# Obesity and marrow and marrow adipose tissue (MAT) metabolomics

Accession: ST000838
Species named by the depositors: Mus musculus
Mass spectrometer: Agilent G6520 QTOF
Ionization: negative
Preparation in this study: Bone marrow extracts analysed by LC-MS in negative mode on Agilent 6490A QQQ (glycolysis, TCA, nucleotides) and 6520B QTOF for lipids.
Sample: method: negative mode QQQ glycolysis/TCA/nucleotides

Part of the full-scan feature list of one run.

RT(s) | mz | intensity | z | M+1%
270 | 391.182 | 8.2e2 | - | -
271 | 276.053 | 1.4e3 | - | -
271 | 403.206 | 1.0e3 | - | -
271 | 493.252 | 9.7e2 | - | -
272 | 290.909 | 1.0e3 | - | -
272 | 335.907 | 7.7e2 | - | -
273 | 311.173 | 9.7e2 | - | -
273 | 451.216 | 8.8e2 | - | -
273 | 445.221 | 8.2e2 | - | -
273 | 479.240 | 7.6e2 | - | -
274 | 173.084 | 1.8e3 | - | -
274 | 253.220 | 8.9e2 | - | -
274 | 488.277 | 8.4e2 | - | -
274 | 297.031 | 8.2e2 | - | -
275 | 329.161 | 1.1e3 | - | -
275 | 488.270 | 8.5e2 | - | -
275 | 587.344 | 7.8e2 | - | -
275 | 309.107 | 7.7e2 | - | -
276 | 250.044 | 1.3e3 | - | -
276 | 330.975 | 1.3e3 | - | -
276 | 303.131 | 8.3e2 | - | -
277 | 171.104 | 9.2e2 | - | -
277 | 269.248 | 7.8e2 | - | -
277 | 444.232 | 7.7e2 | - | -
278 | 329.098 | 1.7e3 | - | -
278 | 243.125 | 1.7e3 | - | -
278 | 288.071 | 1.1e3 | - | -
278 | 419.211 | 1.1e3 | - | -
278 | 529.283 | 9.4e2 | - | -
278 | 230.115 | 9.4e2 | - | -
278 | 259.130 | 8.9e2 | - | -
278 | 463.249 | 8.1e2 | - | -
279 | 128.032 | 8.4e2 | - | -
281 | 311.912 | 1.3e3 | - | -
282 | 227.095 | 1.1e3 | - | -
282 | 388.137 | 1.1e3 | - | -
282 | 449.212 | 1.0e3 | - | -
282 | 169.089 | 8.8e2 | - | -
283 | 305.125 | 1.4e3 | - | -
283 | 332.920 | 1.2e3 | - | -
283 | 415.186 | 9.2e2 | - | -
283 | 373.184 | 9.2e2 | - | -
283 | 363.172 | 9.1e2 | - | -
284 | 375.173 | 1.5e3 | - | -
284 | 624.326 | 9.6e2 | - | -
284 | 527.277 | 7.6e2 | - | -
285 | 129.093 | 1.7e3 | - | -
285 | 377.182 | 1.3e3 | - | -
286 | 503.272 | 1.0e3 | - | -
286 | 515.276 | 9.5e2 | - | -
287 | 262.069 | 8.5e2 | - | -
287 | 253.217 | 7.5e2 | - | -
288 | 327.020 | 1.8e3 | - | -
288 | 253.019 | 8.9e2 | - | -
288 | 444.240 | 7.6e2 | - | -
288 | 337.903 | 7.5e2 | - | -
291 | 307.143 | 1.2e3 | - | -
292 | 488.278 | 8.1e2 | - | -
293 | 461.255 | 9.5e2 | - | -
293 | 153.093 | 9.4e2 | - | -
293 | 417.205 | 8.4e2 | - | -
293 | 213.112 | 8.9e2 | - | -
294 | 347.093 | 1.4e3 | - | -
294 | 325.187 | 1.2e3 | - | -
294 | 187.099 | 8.7e2 | - | -
295 | 289.128 | 1.8e3 | - | -
295 | 197.082 | 8.7e2 | - | -
295 | 451.222 | 8.5e2 | - | -
295 | 304.065 | 8.1e2 | - | -
296 | 241.110 | 9.2e2 | - | -
297 | 301.133 | 1.4e3 | - | -
297 | 375.181 | 9.5e2 | - | -
298 | 487.285 | 1.4e3 | - | -
298 | 341.037 | 1.2e3 | - | -
298 | 461.263 | 1.0e3 | - | -
298 | 185.086 | 1.0e3 | - | -
298 | 157.052 | 9.8e2 | - | -
298 | 415.179 | 7.8e2 | - | -
299 | 366.889 | 9.2e2 | - | -
299 | 361.180 | 9.2e2 | - | -
299 | 419.221 | 8.3e2 | - | -
300 | 299.203 | 1.2e3 | - | -
300 | 291.117 | 7.9e2 | - | -
301 | 377.186 | 1.3e3 | - | -
301 | 297.031 | 9.2e2 | - | -
302 | 171.139 | 1.3e3 | - | -
302 | 486.252 | 8.9e2 | - | -
302 | 365.033 | 8.6e2 | - | -
302 | 301.214 | 8.0e2 | - | -
304 | 155.109 | 8.3e2 | - | -
305 | 501.264 | 8.3e2 | - | -
306 | 341.033 | 8.6e2 | - | -
306 | 280.984 | 8.0e2 | - | -
307 | 275.114 | 1.8e3 | - | -
308 | 171.103 | 1.1e3 | - | -
308 | 173.044 | 1.0e3 | - | -
308 | 461.270 | 8.2e2 | - | -
308 | 297.030 | 8.0e2 | - | -
309 | 366.891 | 1.3e3 | - | -
309 | 233.107 | 8.5e2 | - | -
310 | 359.172 | 7.6e2 | - | -
312 | 193.057 | 1.7e3 | - | -
312 | 125.097 | 1.4e3 | - | -
312 | 503.273 | 9.1e2 | - | -
313 | 327.022 | 1.4e3 | - | -
313 | 157.053 | 9.4e2 | - | -
313 | 269.248 | 7.7e2 | - | -
313 | 419.212 | 7.7e2 | - | -
314 | 143.037 | 7.5e2 | - | -
315 | 125.061 | 1.7e3 | - | -
315 | 347.089 | 1.2e3 | - | -
315 | 231.092 | 1.1e3 | - | -
315 | 311.914 | 9.0e2 | - | -
316 | 253.021 | 1.1e3 | - | -
316 | 169.050 | 8.8e2 | - | -
316 | 347.171 | 8.7e2 | - | -
317 | 253.222 | 9.1e2 | - | -
318 | 311.910 | 1.0e3 | - | -
318 | 396.868 | 1.0e3 | 1 | 32
318 | 303.233 | 9.8e2 | - | -
318 | 624.324 | 8.8e2 | - | -
319 | 444.979 | 8.1e2 | - | -
321 | 255.825 | 9.3e2 | - | -
322 | 415.180 | 9.1e2 | - | -
322 | 276.936 | 8.4e2 | - | -
322 | 233.105 | 8.2e2 | - | -
323 | 276.055 | 1.2e3 | - | -
323 | 289.118 | 9.5e2 | - | -
323 | 253.220 | 9.1e2 | - | -
324 | 101.062 | 8.8e2 | - | -
324 | 315.137 | 8.2e2 | - | -
325 | 230.989 | 1.2e3 | - | -
325 | 430.977 | 9.0e2 | - | -
325 | 97.068 | 7.5e2 | - | -
326 | 159.069 | 1.2e3 | - | -
326 | 139.078 | 8.0e2 | - | -
327 | 232.997 | 1.7e3 | - | -
328 | 111.009 | 1.5e3 | - | -
328 | 272.887 | 1.2e3 | - | -
328 | 280.987 | 1.1e3 | - | -
328 | 289.125 | 1.0e3 | - | -
328 | 113.062 | 9.4e2 | - | -
329 | 529.292 | 7.7e2 | - | -
329 | 101.025 | 7.6e2 | - | -
330 | 119.020 | 1.9e3 | - | -
330 | 265.149 | 1.1e3 | - | -
330 | 303.235 | 8.9e2 | - | -
330 | 624.330 | 8.2e2 | - | -
331 | 346.927 | 1.2e3 | - | -
331 | 262.073 | 1.1e3 | - | -
331 | 389.121 | 9.4e2 | - | -
331 | 313.911 | 9.2e2 | - | -
331 | 331.923 | 8.1e2 | - | -
333 | 305.162 | 1.2e3 | - | -
333 | 128.034 | 9.5e2 | - | -
333 | 174.061 | 8.6e2 | - | -
333 | 157.087 | 8.4e2 | - | -
334 | 515.280 | 7.9e2 | - | -
334 | 379.196 | 7.7e2 | - | -
335 | 177.044 | 1.4e3 | - | -
335 | 136.937 | 8.2e2 | - | -
336 | 255.826 | 1.2e3 | - | -
337 | 250.983 | 1.3e3 | - | -
337 | 587.352 | 7.5e2 | - | -
338 | 331.100 | 1.1e3 | - | -
339 | 276.051 | 9.5e2 | - | -
339 | 326.021 | 8.6e2 | - | -
340 | 272.890 | 1.2e3 | - | -
341 | 173.959 | 1.5e3 | - | -
341 | 209.068 | 1.3e3 | - | -
342 | 263.114 | 1.2e3 | - | -
343 | 421.229 | 1.0e3 | - | -
343 | 285.050 | 9.7e2 | - | -
344 | 275.108 | 1.4e3 | - | -
344 | 299.204 | 1.1e3 | - | -
344 | 461.269 | 7.8e2 | - | -
345 | 288.071 | 1.1e3 | - | -
345 | 259.121 | 1.1e3 | - | -
346 | 310.905 | 1.8e3 | - | -
346 | 250.043 | 1.1e3 | - | -
346 | 233.105 | 1.1e3 | - | -
347 | 321.160 | 1.0e3 | - | -
348 | 241.217 | 9.6e2 | - | -
348 | 291.105 | 7.9e2 | - | -
349 | 325.188 | 1.2e3 | - | -
350 | 356.998 | 1.3e3 | - | -
350 | 415.182 | 8.2e2 | - | -
352 | 313.915 | 9.1e2 | - | -
353 | 502.257 | 7.9e2 | - | -
354 | 193.055 | 1.2e3 | - | -
354 | 326.027 | 1.0e3 | - | -
354 | 389.119 | 8.6e2 | - | -
355 | 329.927 | 7.6e2 | - | -
355 | 338.900 | 7.6e2 | - | -
358 | 331.097 | 8.9e2 | - | -
359 | 292.894 | 1.7e3 | - | -
359 | 289.912 | 1.3e3 | - | -
359 | 325.183 | 1.0e3 | - | -
359 | 143.073 | 9.6e2 | - | -
359 | 304.067 | 8.6e2 | - | -
